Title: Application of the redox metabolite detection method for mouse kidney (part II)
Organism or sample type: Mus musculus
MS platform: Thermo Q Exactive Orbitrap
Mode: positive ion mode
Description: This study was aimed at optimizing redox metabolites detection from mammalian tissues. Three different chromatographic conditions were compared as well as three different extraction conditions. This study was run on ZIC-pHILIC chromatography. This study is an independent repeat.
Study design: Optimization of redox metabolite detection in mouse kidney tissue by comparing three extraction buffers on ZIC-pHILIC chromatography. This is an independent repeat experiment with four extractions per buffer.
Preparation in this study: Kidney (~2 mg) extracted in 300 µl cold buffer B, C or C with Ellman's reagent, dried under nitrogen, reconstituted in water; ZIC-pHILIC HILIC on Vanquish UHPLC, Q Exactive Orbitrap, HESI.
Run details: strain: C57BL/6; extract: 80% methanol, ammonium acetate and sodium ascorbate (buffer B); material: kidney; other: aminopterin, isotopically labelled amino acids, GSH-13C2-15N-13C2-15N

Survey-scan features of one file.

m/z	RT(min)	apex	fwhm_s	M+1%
333.084	11.55	5.1e5	15	-
405.127	11.55	3.5e5	17	-
114.066	11.55	3.4e5	9	-
307.161	11.55	2.9e5	15	-
298.096	11.55	2.5e5	9	-
362.083	11.55	2.0e5	9	-
128.953	11.55	2.0e5	15	-
349.055	11.55	1.6e5	9	-
144.065	11.55	1.4e5	17	-
164.008	11.55	1.4e5	15	-
90.055	11.55	1.3e5	9	-
241.031	11.55	1.1e5	13	-
350.119	11.55	1.1e5	13	-
447.347	11.55	1.1e5	213	-
176.103	11.55	1.0e5	9	-
610.184	11.55	1.0e5	85	-
273.119	11.55	9.4e4	17	-
355.066	11.55	8.8e4	11	-
336.140	11.55	8.5e4	11	-
290.098	11.55	8.2e4	22	-
257.089	11.55	7.6e4	17	-
213.160	11.55	7.4e4	15	-
505.196	11.55	7.4e4	11	-
118.086	11.58	8.8e5	9	-
126.022	11.58	7.1e5	9	-
355.019	11.58	2.9e5	15	-
180.086	11.58	1.9e5	33	-
208.118	11.58	1.6e5	9	-
137.046	11.58	1.5e5	33	-
116.071	11.58	1.5e5	11	-
134.045	11.58	1.3e5	9	-
203.053	11.58	8.0e4	11	-
171.100	11.58	7.4e4	24	-
340.080	11.58	7.2e4	9	-
377.001	11.58	6.8e4	9	-
146.165	11.62	7.5e5	30	-
142.948	11.62	3.0e5	17	-
168.990	11.62	1.4e5	15	-
213.084	11.62	1.1e5	13	-
164.930	11.62	1.1e5	13	-
413.239	11.62	8.0e4	13	-
355.259	11.62	7.7e4	11	-
215.158	11.62	6.6e4	11	-
290.145	11.66	9.2e5	15	8
365.105	11.66	1.2e5	20	-
311.164	11.66	1.1e5	165	-
265.111	11.69	6.5e5	37	-
132.102	11.69	3.8e5	30	-
399.250	11.69	7.7e4	160	-
143.081	11.69	7.2e4	61	-
247.140	11.73	6.3e5	15	-
304.161	11.73	4.8e5	15	11
590.089	11.73	2.2e5	17	-
746.470	11.73	1.3e5	12	-
221.149	11.73	1.3e5	17	-
122.071	11.73	1.1e5	35	-
333.140	11.73	1.0e5	28	-
252.159	11.73	8.3e4	213	-
486.202	11.77	8.3e5	13	24
484.277	11.77	3.8e5	17	28
651.111	11.77	3.6e5	17	26
657.124	11.77	2.8e5	17	30
70.571	11.77	1.0e5	11	-
691.060	11.77	9.3e4	11	-
855.224	11.77	9.0e4	13	-
266.115	11.77	8.2e4	28	-
70.570	11.77	7.3e4	13	-
375.053	11.77	7.2e4	11	-
98.984	11.77	7.0e4	63	-
370.098	11.77	6.8e4	11	-
90.091	11.77	6.5e4	13	-
746.385	11.79	7.3e4	18	-
308.081	11.80	8.9e5	15	29
669.079	11.80	6.7e5	17	30
709.792	11.80	4.7e5	37	-
263.087	11.80	3.0e5	15	-
828.257	11.80	3.0e5	28	-
484.117	11.80	2.5e5	15	-
828.090	11.80	2.2e5	35	80
684.256	11.80	2.2e5	17	-
689.211	11.80	2.0e5	22	-
749.076	11.80	1.9e5	17	-
338.155	11.80	1.5e5	13	-
326.056	11.80	1.1e5	11	-
619.166	11.80	1.1e5	11	-
828.591	11.80	1.1e5	17	-
734.569	11.80	8.9e4	26	-
120.056	11.80	7.4e4	79	-
241.031	11.80	7.4e4	15	-
273.155	11.80	6.9e4	17	-
115.123	11.80	6.4e4	116	-
711.127	11.84	1.1e6	13	24
316.161	11.84	1.0e6	17	12
733.109	11.84	5.2e5	15	35
621.570	11.84	3.1e5	33	-
249.071	11.84	2.4e5	13	-
292.042	11.84	1.4e5	15	-
309.094	11.84	1.2e5	22	-
993.506	11.84	1.1e5	22	-
462.194	11.84	9.3e4	13	-
